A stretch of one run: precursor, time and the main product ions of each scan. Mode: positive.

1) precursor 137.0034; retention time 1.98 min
abundant, over 50%: 116.0049,106.9999
less abundant, 15 to 50%: 97.9955,134.9843
low abundance, up to 15%: 125.0107,128.0046,108.0148,117.0041,115.9794,124.0478,128.0339,103.9702

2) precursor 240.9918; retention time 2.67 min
abundant, over 50%: 164.1038,162.9738
less abundant, 15 to 50%: 142.1226,100.0749,239.1414
low abundance, up to 15%: 180.9842,165.0917,101.0046,193.1246,155.0733,221.0612,146.0579,170.9738,194.9975,216.0680,143.0334,186.0044,238.9818,202.1036,232.0969,115.0212,171.1248,217.0609,102.0070,137.0024,169.9811,171.0909,116.9310

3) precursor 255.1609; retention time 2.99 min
abundant, over 50%: 215.0704
low abundance, up to 15%: 216.0734,253.1525,154.0635,233.0793,235.1301,244.1366,128.0608,208.1099,170.0729,72.9209,141.0493,253.0992,221.0905,235.1754,140.0945,106.9562,136.0743,164.0703,188.0509,151.0718,152.0199,182.0837,103.0528,178.9551,190.1227,195.0472,231.0338

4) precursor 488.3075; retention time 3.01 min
abundant, over 50%: 413.2632
less abundant, 15 to 50%: 326.0738,471.2905,225.0769,485.3636,470.2841,486.2636,273.1484,238.0564,370.7072,478.6955,174.1424,210.2218,222.0149,394.2177,454.0269,167.1207,244.9660,279.1129,432.1468,232.9285,264.0191,297.0950,153.0894,187.9856,282.1086,292.1242,302.0447

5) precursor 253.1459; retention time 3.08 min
abundant, over 50%: 215.0702
less abundant, 15 to 50%: 149.0558,104.9630,235.1263,233.0763
low abundance, up to 15%: 206.1386,205.1308,251.1491,231.0364,182.0760,199.1241,138.0885,135.0087,181.1052,245.0784,159.1270,163.1490,184.1201,176.1127,227.1452,138.0692,140.0500,160.0775,183.0818,249.0577,196.1750,204.9231,111.1155

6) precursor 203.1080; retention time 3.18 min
abundant, over 50%: 203.1045
less abundant, 15 to 50%: 162.9707
low abundance, up to 15%: 150.9504,180.9862,171.0848,140.1489,145.0638,176.0889,142.0402,168.0742,156.0514,118.0009,162.9304,183.0818,116.0353,136.9465,138.8466,197.0568,149.0679,172.0764,179.0672,135.1012,188.0758,175.1420,179.0992,199.1802,125.0142,159.9565

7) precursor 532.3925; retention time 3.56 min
abundant, over 50%: 514.3782,236.1471
less abundant, 15 to 50%: 515.3788,235.1296,351.2487,229.1408,517.3867,498.3839,136.0743,480.2771,497.3645,181.0619,404.4946,499.3878,501.6051,233.1409,341.1441,376.8751,418.3123,513.2447,129.1034,421.1584,375.1962,426.1602,350.8657,376.2070,437.3757,468.3444

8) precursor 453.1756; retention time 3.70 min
abundant, over 50%: 285.2420
less abundant, 15 to 50%: 419.0016,286.1661,133.1031,369.0926,275.0007,368.1602,358.1524,356.4359,374.6654,215.0806,312.2052,369.0353,384.0073,203.0699,430.8912,312.9195,372.0273,390.1038,396.7199,135.0805,302.1213,309.1462,375.1857,391.0036,375.2281,451.1899,118.0875

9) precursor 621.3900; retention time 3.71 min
abundant, over 50%: 621.3822
low abundance, up to 15%: 251.0910,437.2004,321.1444,574.1174,317.6621,233.0778,293.2109,507.0830,355.9964,170.0151,608.9809,406.2348,482.9296,483.1265,258.1795,323.2056,403.0799,540.3091,541.1607,237.0783,263.1343,467.2910,469.0480,601.3919,467.1232,497.9992,311.2143

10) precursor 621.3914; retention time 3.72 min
abundant, over 50%: 621.3834
less abundant, 15 to 50%: 437.1988
low abundance, up to 15%: 284.1251,501.2913,371.0568,430.9326,260.9693,140.1467,524.7491,365.2637,403.6596,205.0886,485.2198,243.1693,325.2018,413.4875,421.1596,219.1717,381.2238,438.7808,583.1947,310.2040,366.1734,375.1086,546.2703,574.7948,263.1343,402.2173

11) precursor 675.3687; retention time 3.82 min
abundant, over 50%: 437.1978,513.3020
less abundant, 15 to 50%: 216.0680,175.0313,374.9077,401.1477,201.0976,263.1824,326.8687,673.3919,254.0195,305.1659,512.2449,563.9288,581.8297,365.7160,449.6738,430.8121,432.8221,569.1962,641.2525,661.4683,515.3081,640.3607,306.1959,563.3944,628.1857,655.6713

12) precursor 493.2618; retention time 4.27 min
abundant, over 50%: 195.0013,299.2589
less abundant, 15 to 50%: 176.9900,300.2569,413.2632,385.9673,401.2146,440.1990,264.1230,436.0664,257.0294,346.9591,483.7738,241.9911,246.8920,438.5136,157.1024,347.1705,398.0567,401.9377,430.8619,95.0871,222.1190,326.1605,360.4184,490.3328,381.0874,161.0762

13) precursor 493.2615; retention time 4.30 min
abundant, over 50%: 195.0020,299.2587,176.9928
less abundant, 15 to 50%: 426.7079,210.1154,247.1236,261.0495,278.1981,403.6834,491.2974,95.9410,293.9064,490.2688,309.1707,307.1687,251.0373,339.1151,399.1734,427.2384,177.0146,279.0320,401.2036,404.6597,119.0258,376.9919,337.8519,348.3286,357.8726

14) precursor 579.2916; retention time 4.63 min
abundant, over 50%: 353.2655
less abundant, 15 to 50%: 354.2721
low abundance, up to 15%: 413.4506,261.0815,337.0144,309.2054,458.8108,422.8559,528.9879,201.0977,286.1648,310.9086,320.8267,341.0520,503.0837,503.2757,534.1916,286.8622,288.9221,390.0562,425.7872,502.8918,385.2715,466.8045,495.4880,293.1799,331.1395,509.6987

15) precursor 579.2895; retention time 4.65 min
abundant, over 50%: 579.2818
less abundant, 15 to 50%: 353.2689
low abundance, up to 15%: 354.2663,248.9995,513.2972,310.2074,444.7038,513.1418,294.9959,442.0092,178.0408,477.4822,461.1546,572.5213,267.0910,488.3946,483.1176,504.2320,291.1952,577.2690,417.2109,475.8050,309.1687,341.0501,527.2914,212.9609,354.8332,98.9766

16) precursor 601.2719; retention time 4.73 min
abundant, over 50%: 601.2640
less abundant, 15 to 50%: 345.0268
low abundance, up to 15%: 270.9852,333.1915,536.6002,598.2360,392.0478,138.0645,230.1486,332.1472,524.2882,599.3509,455.0287,380.0430,291.1921,401.1758,599.2458,335.1828,166.0958,227.1331,171.0207,194.1480,272.9806,478.2128,278.8955,288.9951,331.1855,540.0126

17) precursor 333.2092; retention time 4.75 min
abundant, over 50%: 246.1581
less abundant, 15 to 50%: 207.0987,205.1169
low abundance, up to 15%: 247.1609,313.1722,331.1795,173.0936,287.1620,195.0967,206.1249,278.1469,235.1270,149.9854,202.0896,208.1004,217.1196,271.7755,150.0683,61.9848,109.0329,218.0914,263.1793,179.0167,248.1570,265.2112,292.1279,164.1165,205.1511

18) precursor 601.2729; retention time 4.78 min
abundant, over 50%: 291.1942,270.9860,313.1718,198.9615
less abundant, 15 to 50%: 325.2054,265.2047,476.8043,314.1743,594.3359,533.9256,289.9688,293.1633,277.0973,289.0781,271.9892,333.1949,580.2619,120.8765,259.0951,375.1666,109.0995,473.5417,315.2055,477.1912,202.0106,525.1642,135.1129,168.9554

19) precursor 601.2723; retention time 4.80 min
abundant, over 50%: 291.1909,270.9851
less abundant, 15 to 50%: 345.0226,599.3553,333.2046,307.1654,246.1517,143.0503,470.6703,473.1737,176.0310,313.2637,357.1466,585.8463,417.6992,457.5078,497.2003,180.0676,390.7922,427.1812,274.1434,291.1324,334.2145,548.0070,563.5277
low abundance, up to 15%: 206.1189,470.5408,523.2504

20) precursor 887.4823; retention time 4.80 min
abundant, over 50%: 601.2610
less abundant, 15 to 50%: 595.2430,602.2576,579.2776,596.2419,603.2689,580.2864
low abundance, up to 15%: 613.2600,507.2801,591.7344,229.1355,597.0902,666.0433,281.9655,521.9719,599.2484,532.2254,557.0735,579.7970,147.0701,325.9344,552.3018,769.1300,369.2351,603.2092,683.9078,256.1179,343.1737

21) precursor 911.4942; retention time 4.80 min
abundant, over 50%: 601.2598
less abundant, 15 to 50%: 602.2619
low abundance, up to 15%: 599.2454,615.7039,620.7960,413.0466,604.8919,301.1985,395.4249,600.8604,624.3467,415.2865,531.9224,601.1580,543.1954,284.9679,422.8974,631.2734,481.2911,482.1953,488.9096,622.3243,700.7913,907.4911,244.0360,311.1724,374.1457,699.1642

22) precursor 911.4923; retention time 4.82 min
abundant, over 50%: 601.2610
less abundant, 15 to 50%: 602.2657,603.2661
low abundance, up to 15%: 596.2350,588.0938,773.6082,908.5017,514.2980,423.1967,618.2751,59.9708,489.1962,834.2438,317.1661,484.4448,613.2376,309.2027,456.9338,599.2311,131.0789,217.1583,603.1441,617.2382,224.0725,366.0025,569.0886,571.1177,642.2878

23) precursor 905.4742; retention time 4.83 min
abundant, over 50%: 595.2468,601.2609
less abundant, 15 to 50%: 596.2478,599.2426,264.9702,613.2557
low abundance, up to 15%: 597.2452,282.9793,596.7476,602.2863,903.4016,887.4286,598.2513,456.4574,617.2344,823.4716,357.0108,468.1870,601.3625,387.2437,601.1920,371.9895,620.2485,182.9934,253.1930,595.0645,595.7201,595.7736

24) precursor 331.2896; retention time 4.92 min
abundant, over 50%: 247.1311
less abundant, 15 to 50%: 207.0984,237.2216,287.1626,311.2571,313.2752
low abundance, up to 15%: 238.2192,246.1571,315.1939,219.2084,206.1261,292.2201,135.1165,239.2351,125.0942,248.1325,208.1040,275.1989,312.2598,235.1328,329.2108,177.0146,269.1063,159.1120,289.1829,167.1364,195.1395,137.1424

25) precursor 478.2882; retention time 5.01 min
abundant, over 50%: 478.2814
less abundant, 15 to 50%: 475.2801,261.0463,390.2104
low abundance, up to 15%: 186.0728,279.0524,374.1384,307.1552,476.2356,178.1128,411.2409,200.1228,436.2253,452.2109,102.9967,316.1072,449.1645,337.1358,303.1778,201.0445,154.0839,229.0771,289.0886,412.3516,475.8024,430.7100,193.0822,207.0573

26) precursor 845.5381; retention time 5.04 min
abundant, over 50%: 595.2502,580.2975,556.7916,571.1932,651.3171,632.3188,257.2466,295.2183,469.1085,618.2002,515.0063,641.2031,644.1851,763.6367,835.3355,568.2479,353.2717,572.9450,380.9052,489.0856,290.9015,291.1833,198.0949,373.1723,429.1579,597.3235,681.4272,466.2463

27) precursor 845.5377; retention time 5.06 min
abundant, over 50%: 595.2559,703.7180,270.9757,639.7723,768.3846,293.2123,325.1657,645.3825,842.5525,341.2112,392.0441,415.2213,697.4597
less abundant, 15 to 50%: 508.8907,530.1425,601.2064,708.7448,515.2319,269.1017,778.4804,347.2597,159.1196,379.7950,579.2951,784.8963,808.8633,664.0411,749.9866

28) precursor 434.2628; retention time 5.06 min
abundant, over 50%: 201.0378,357.9479,149.0267,202.0535,335.2187,325.1657,431.2328,391.2760,402.2372,374.2495,387.1454,418.8916,145.0608,237.1334,295.0895,315.1944,414.3093,432.2307,278.8525,320.2355,343.0334,413.2972,416.2927,423.0977,308.2510,353.2416,431.7553,116.9957

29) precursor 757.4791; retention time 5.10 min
abundant, over 50%: 213.0222,475.2676,424.0488,269.9451,486.0758,604.0118,223.1349,547.7653,483.6742,654.9548,371.1609,391.1468
less abundant, 15 to 50%: 508.2811,661.0812,274.1107,396.2014,454.6945,555.8253,543.5161,307.1553,325.1699,435.2075,479.2460,697.3926,193.0546,404.8567,445.1454,462.2587

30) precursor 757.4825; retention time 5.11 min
abundant, over 50%: 757.4744
low abundance, up to 15%: 382.8858,516.7568,133.9820,338.1272,177.1289,451.2427,473.3175,365.2189,394.1009,438.8401,362.2430,151.0212,470.7663,684.0810,213.0224,243.1109,363.4372,252.0450,353.2687,534.9987,319.1438,637.3549,482.6597,492.3580,599.7595,181.0361,363.1034

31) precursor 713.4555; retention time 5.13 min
abundant, over 50%: 713.4449
low abundance, up to 15%: 415.7009,347.2641,292.2036,349.2066,151.0113,329.2274,398.9278,455.1447,417.0655,563.2687,592.0440,626.5576,619.7610,595.2407,615.3196,639.4918,237.1094,449.4812,579.5582,710.4648,325.2346,447.1929,640.3477,246.9583,294.9487,347.2938,633.2511

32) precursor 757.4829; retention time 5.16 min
abundant, over 50%: 754.5194,547.2620,513.3187,226.9596,750.0855,697.8442,373.0533,222.0066,680.2190,245.1411,578.8487,745.3671,563.2114,367.2157,201.0416,347.1710,403.2361,601.9148,677.2932,292.9897,597.0467,629.1152,710.1005,269.2162,325.0226,539.3940,626.8609,213.0105

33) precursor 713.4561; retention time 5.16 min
abundant, over 50%: 491.9952,422.9262,642.4489,235.1396,288.1316,542.5093,345.1788,414.1680,711.4217,572.9787,590.9397,268.9714,601.3978,341.1270,459.3276,467.2097,711.4747,346.1964,400.8537,649.0643,707.3611,434.2942,624.5410,624.7797,418.1266,489.1613,580.8280,621.2327

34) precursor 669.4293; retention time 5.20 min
abundant, over 50%: 229.0751,540.1379,595.2386,246.9578,385.2367,429.1205,520.8398,451.2304,185.1153,419.2256,264.9712,377.1234,524.2521,571.8944,155.0660,595.3798,598.9880,601.3430,623.9535,606.7285,343.1845,451.6982,660.4968,399.2053,504.1605,517.2216,544.8430,556.5847

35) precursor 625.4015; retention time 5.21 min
abundant, over 50%: 318.2050,300.0078,341.2112,592.6530,186.0915,449.5309,361.1671,336.1858,356.0714,529.2438,111.0372,249.1458,278.2148,302.3739,331.1832,441.1183,480.2783,560.3192,605.9885,210.9673,454.1507,302.0798,435.8090,496.2906,317.1763,431.1844,267.0162,302.9660

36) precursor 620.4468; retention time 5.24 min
abundant, over 50%: 331.1843,233.1943,603.4062,333.1990
less abundant, 15 to 50%: 604.4268,307.1730,278.2200,247.1205,319.2235,332.1910,553.0408,121.0647,540.5173,241.1159,335.1905,89.0588,199.0990,522.1672,353.2230,426.0916,559.4057,193.0543,155.0685,415.1890,469.2808,489.2880,597.2894,133.0801

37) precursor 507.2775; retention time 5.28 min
abundant, over 50%: 195.0031,313.2705,401.2154,481.1286,501.2549,345.1595,183.0374,358.4447,95.0482,239.1386,196.0243,140.0650,490.2457,364.9779,176.9879,314.2765,434.2517,325.1258,339.2906
less abundant, 15 to 50%: 177.1282,295.0536,436.2489,348.0793,505.2464,201.0213,309.2122,322.1505,363.9596

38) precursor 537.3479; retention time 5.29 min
abundant, over 50%: 425.2076,381.3047,276.2426,287.6918,370.8492,395.1154,426.2512,480.2646,288.1514,185.0772,407.2095,215.0832,287.1486,304.1446,328.1761,342.3503,222.0951,365.2022,426.0170,337.0252,534.3201,228.9754,358.3090,249.0763,354.1282,471.1574,479.6585,530.1922

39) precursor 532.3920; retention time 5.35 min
abundant, over 50%: 437.2114,532.3849,198.9762,403.2376,530.2565,515.3529
less abundant, 15 to 50%: 118.0811,233.1916,529.2531,415.6883,289.0309,279.2086,448.2453,195.0124,421.1599,474.1616,530.3081,218.1154,436.8072,353.1335,516.3788,216.0919,266.9807,295.2253,416.4800,331.1764,215.1801,283.1064

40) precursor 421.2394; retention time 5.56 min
abundant, over 50%: 321.1435,345.1787,233.0895,317.9170,293.9504,240.9919
less abundant, 15 to 50%: 262.1243,351.1817,306.9067,180.1127,293.0468,352.1870,353.1401,204.1885,281.1300,301.0632,387.1946,230.0427,231.0914,304.7522,146.9998,360.7128,263.1016,289.0809,333.1705,207.1054,321.9683,341.0232

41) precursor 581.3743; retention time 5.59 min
abundant, over 50%: 265.2522,475.4874,304.0057,343.2505,331.0451,469.2589,555.2278,423.2199
less abundant, 15 to 50%: 385.2127,357.2932,263.0984,311.2595,313.2747,339.2910,375.1967,443.1469,449.2855,562.1525,579.3310,320.1424,520.8210,216.9319,240.9301,329.1179,433.2196,269.1960,399.2604,449.1969

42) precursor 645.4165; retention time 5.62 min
abundant, over 50%: 335.2177,247.1296
less abundant, 15 to 50%: 207.0990,336.2222,317.2052,351.1847,318.2166
low abundance, up to 15%: 175.1112,246.1231,393.0649,299.1944,217.1237,171.8963,554.3291,377.2813,490.7719,586.1438,305.1763,543.1248,121.0295,210.1209,363.2120,519.2960,579.0772,176.1125,532.2059,241.0816,337.2152

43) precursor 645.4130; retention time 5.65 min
abundant, over 50%: 335.2184,207.0979
less abundant, 15 to 50%: 336.2231,317.2101,333.1745
low abundance, up to 15%: 247.1310,223.0675,352.1880,318.2144,351.1818,310.3094,645.4149,208.1039,476.1182,118.0466,199.0627,211.0659,475.3455,235.0878,284.1187,614.3271,259.0792,181.1055,499.2574,517.2856,473.2822,539.7778,175.1108

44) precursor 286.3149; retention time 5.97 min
abundant, over 50%: 266.1425,275.1502
less abundant, 15 to 50%: 286.3115,276.1578
low abundance, up to 15%: 156.0362,266.0576,108.0129,131.0020,284.2939,236.0863,271.3001,149.0072,238.1305,246.9015,265.0003,275.1128,224.9041,265.7136,267.1494,268.1328,189.1200,240.2451,247.1674,284.1719,172.9418,194.1287,123.1143,240.1772

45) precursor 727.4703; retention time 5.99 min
abundant, over 50%: 377.2241,257.1349,221.1385,660.2363,529.4419,453.2733,707.4296,267.2083,299.0745,263.1376,581.1011,641.3467,683.2521,335.1201,415.1932,258.1444,628.7406,654.2207,658.7081,339.1850,391.2014,683.9547,395.1834,465.9455,631.5734,700.5963,214.1156,413.2724

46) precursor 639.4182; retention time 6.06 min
abundant, over 50%: 377.2084,562.4648,155.0710,498.4744,226.9541,297.1465,481.2427,200.0998,445.0144,479.7202,446.2160,518.3220,293.1972,321.2428,396.2201,139.1142,351.2917,464.8161,510.0317,159.0794,228.0340,330.2349,341.9321,492.8515,493.5233,542.7737,563.9526,619.3931

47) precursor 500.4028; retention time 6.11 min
abundant, over 50%: 500.3969,236.1483
low abundance, up to 15%: 482.3930,237.1517,307.0781,200.1704,484.4091,258.1252,433.7217,469.3153,485.3378,201.1233,305.1594,327.1391,430.2304,144.1003,261.9798,419.2135,430.2676,451.1866,483.2884,157.8618,193.1069,307.1723,398.7681,135.1129,226.9774,239.1606

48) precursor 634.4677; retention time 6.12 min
abundant, over 50%: 301.1397,617.4382,478.2480,631.4682
less abundant, 15 to 50%: 173.1278,449.2103,632.5740,119.0541,327.2003,611.0898,254.1151,517.3303,336.2662,361.1861,265.1074,506.3573,568.3474,616.3952,317.2473,337.2322,537.1448,237.1089,413.6858,559.1328,210.9558,362.9167,369.3068,433.2286

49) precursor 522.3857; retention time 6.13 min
abundant, over 50%: 435.3153,337.9324,387.2159,520.3041,199.0961,451.1527,275.1162,369.1920,482.1689,368.1144,353.2566,125.0965,359.0710,516.4976,422.4839,435.7218,452.2737,484.1769,269.0364,302.1468,328.2992,436.3244,459.7282,463.2812,495.8606,315.1309,483.1614,379.1553

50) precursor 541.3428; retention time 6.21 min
abundant, over 50%: 538.3304,501.2599,354.3159,340.2853,457.2990,509.9867,388.8507,252.1517,406.2989,131.0832,477.2430,403.2317,264.1490,421.4413,478.2261,371.2024
less abundant, 15 to 50%: 336.3391,344.3543,353.2004,539.3240,477.1760,519.3601,301.1327,357.9517,379.7445,441.2981,459.0072,516.5066

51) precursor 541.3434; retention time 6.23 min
abundant, over 50%: 187.1408,268.1033,387.0903,507.4849,411.2561,498.4828,138.0224,140.8732,472.4373,227.1121,339.2152,441.3020,289.0845,95.0094,140.9960,443.1622,501.0101,185.0394,384.1746,128.1331,277.0472,508.5042
less abundant, 15 to 50%: 224.9010,500.1507,510.9847,257.9139,381.1690,420.0041

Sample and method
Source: Cyanobacteria
Acquired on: maXis
Preparation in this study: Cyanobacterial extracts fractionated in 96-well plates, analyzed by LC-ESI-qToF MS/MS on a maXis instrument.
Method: LC-ESI-qToF MS/MS, maXis
Data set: Cyanobacteria
